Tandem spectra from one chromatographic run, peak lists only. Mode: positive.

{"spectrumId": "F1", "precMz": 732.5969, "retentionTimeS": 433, "ms2": [[86.0994,2],[184.0748,49],[547.3265,11],[591.5388,5],[732.5871,100]]}

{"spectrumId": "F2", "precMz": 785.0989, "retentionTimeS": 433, "ms2": [[146.9810,9],[184.0740,100],[579.5352,10],[601.5158,20],[601.5330,6],[725.5046,32],[725.5378,9],[726.5165,5],[767.6443,7],[783.1378,6]]}

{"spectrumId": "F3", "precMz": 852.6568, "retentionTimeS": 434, "ms2": [[184.0742,26],[362.2709,9],[752.5639,5],[753.5587,22],[764.5912,11],[790.5087,9],[792.5186,28],[793.5237,10],[794.6057,100],[794.6305,31]]}

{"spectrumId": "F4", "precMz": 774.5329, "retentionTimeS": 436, "ms2": [[164.0176,4],[184.0731,100],[185.0761,31],[504.3592,10],[633.5247,40],[731.4984,58],[762.6021,6],[763.5973,19]]}

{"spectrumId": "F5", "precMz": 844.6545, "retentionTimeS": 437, "ms2": [[124.9977,2],[184.0732,20],[661.5468,14],[682.6194,4],[784.5753,11],[785.5240,2],[785.5587,17],[786.6014,100],[786.6602,24]]}

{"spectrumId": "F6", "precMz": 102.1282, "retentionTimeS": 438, "ms2": [[60.0477,35],[60.0840,13],[74.0955,1],[102.1309,100]]}

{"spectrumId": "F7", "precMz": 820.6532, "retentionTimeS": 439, "ms2": [[184.0734,37],[552.3499,2],[580.5457,2],[637.5555,2],[760.4922,2],[760.5341,3],[761.5331,6],[761.5450,4],[762.6021,100],[807.6351,3]]}

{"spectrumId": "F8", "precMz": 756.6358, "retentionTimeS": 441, "ms2": [[184.0726,40],[236.2406,22],[264.2678,12],[558.5594,23],[576.5519,20],[576.5786,35],[613.5525,6],[614.5580,15],[615.5598,75],[738.6352,100]]}

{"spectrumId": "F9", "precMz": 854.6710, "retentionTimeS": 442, "ms2": [[184.0735,16],[627.5475,2],[794.6002,5],[795.6031,3],[796.6170,100],[854.6686,14]]}

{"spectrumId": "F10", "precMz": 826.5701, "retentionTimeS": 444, "ms2": [[162.9584,1],[184.0738,8],[767.4994,13],[767.5399,1],[768.5964,2],[823.9786,1],[826.5818,100]]}

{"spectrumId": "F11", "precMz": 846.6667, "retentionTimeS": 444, "ms2": [[184.0728,15],[788.6149,100]]}

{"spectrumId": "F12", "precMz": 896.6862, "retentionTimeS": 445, "ms2": [[184.0733,9],[809.5823,4],[811.6138,8],[838.6313,100]]}

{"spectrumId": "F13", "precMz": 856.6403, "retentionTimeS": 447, "ms2": [[184.0718,13],[673.5281,4],[796.5215,1],[796.6505,3],[797.4918,1],[797.5212,3],[797.6333,1],[798.6330,10],[826.5788,2],[856.6470,100]]}

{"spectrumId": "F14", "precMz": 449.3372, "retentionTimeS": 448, "ms2": [[59.0638,25],[350.3418,6],[389.0243,3],[419.3146,28],[449.3371,100]]}

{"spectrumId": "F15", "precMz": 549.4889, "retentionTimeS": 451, "ms2": [[317.1098,5],[489.2541,22],[549.4885,100]]}

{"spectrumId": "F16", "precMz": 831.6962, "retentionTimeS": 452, "ms2": [[184.0729,22],[361.2681,1],[772.4984,2],[772.5792,1],[773.6027,2],[773.6516,23],[831.6921,100]]}

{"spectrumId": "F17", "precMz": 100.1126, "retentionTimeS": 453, "ms2": [[53.0398,5],[55.0574,88],[55.0802,5],[83.0878,100],[100.1145,91]]}

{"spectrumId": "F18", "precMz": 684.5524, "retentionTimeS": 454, "ms2": [[100.1105,8],[339.2897,41],[339.3109,7],[429.1172,29],[475.0075,9],[649.5178,47],[667.4485,5],[667.5306,10],[684.5468,100]]}

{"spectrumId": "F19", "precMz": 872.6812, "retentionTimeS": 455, "ms2": [[184.0750,18],[789.6317,4],[812.5675,2],[813.5816,2],[814.6331,100]]}

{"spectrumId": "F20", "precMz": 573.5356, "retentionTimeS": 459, "ms2": [[59.0628,3],[123.1136,1],[500.4538,21],[538.4955,13],[573.5298,100]]}

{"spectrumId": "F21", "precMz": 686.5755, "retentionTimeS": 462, "ms2": [[313.2559,9],[337.2776,13],[339.2869,26],[387.3022,7],[651.5282,100],[669.5461,60],[686.5854,73]]}

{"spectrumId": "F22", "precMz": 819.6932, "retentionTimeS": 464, "ms2": [[184.0731,24],[586.5949,12],[612.5962,27],[636.6287,21],[760.6222,12],[761.5748,20],[761.5976,23],[790.0930,14],[790.1265,12],[819.6934,100]]}

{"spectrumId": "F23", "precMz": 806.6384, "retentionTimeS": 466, "ms2": [[184.0738,22],[361.2758,3],[446.3484,10],[586.5932,4],[623.5074,3],[665.5894,33],[747.4864,8],[748.6409,8],[757.2073,4],[806.6318,100]]}

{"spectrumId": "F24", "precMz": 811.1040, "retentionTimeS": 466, "ms2": [[184.0734,24],[264.2712,4],[626.5688,3],[626.5917,9],[627.5909,84],[630.6060,5],[750.5709,5],[751.5834,100],[792.6768,17],[808.0535,7]]}

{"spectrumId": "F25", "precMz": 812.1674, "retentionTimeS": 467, "ms2": [[184.0723,100],[627.5642,25],[628.5966,51],[751.5894,28],[752.5850,80],[776.6003,33],[787.6622,32],[788.6617,33],[809.6616,92],[812.1636,68]]}

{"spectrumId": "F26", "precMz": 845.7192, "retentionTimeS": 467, "ms2": [[184.0741,22],[758.5470,1],[758.5721,2],[786.5227,1],[786.5561,3],[786.6116,4],[787.6675,100],[845.7213,13]]}

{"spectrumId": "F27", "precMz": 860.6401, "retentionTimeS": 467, "ms2": [[802.6231,33],[802.6722,3],[809.6592,14],[830.6492,17],[860.6406,100]]}

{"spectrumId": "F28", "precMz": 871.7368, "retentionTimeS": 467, "ms2": [[184.0738,15],[688.5597,2],[811.6640,3],[812.5269,1],[812.5769,6],[813.6171,4],[813.6876,100],[871.7426,18]]}

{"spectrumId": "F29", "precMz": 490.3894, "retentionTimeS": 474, "ms2": [[83.0871,5],[100.1128,35],[149.0214,1],[490.3862,100]]}

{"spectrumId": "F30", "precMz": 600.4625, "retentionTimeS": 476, "ms2": [[133.0801,3],[383.3190,17],[415.2484,22],[600.4668,100]]}

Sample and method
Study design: Rats selectively bred for low (LCR) or high (HCR) running capacity were sampled at rest or after 10 minutes of exercise. Mitochondria isolated from gastrocnemius muscle were profiled by lipidomics-style LC-MS. The design compares exercise versus rest and the two lines.
Sample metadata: run type: pooled QC; method: positive mode
Title: Metabolomics Workbench ST000671 - GNPS - LCR/HCR rat mitochondrial study
Accession: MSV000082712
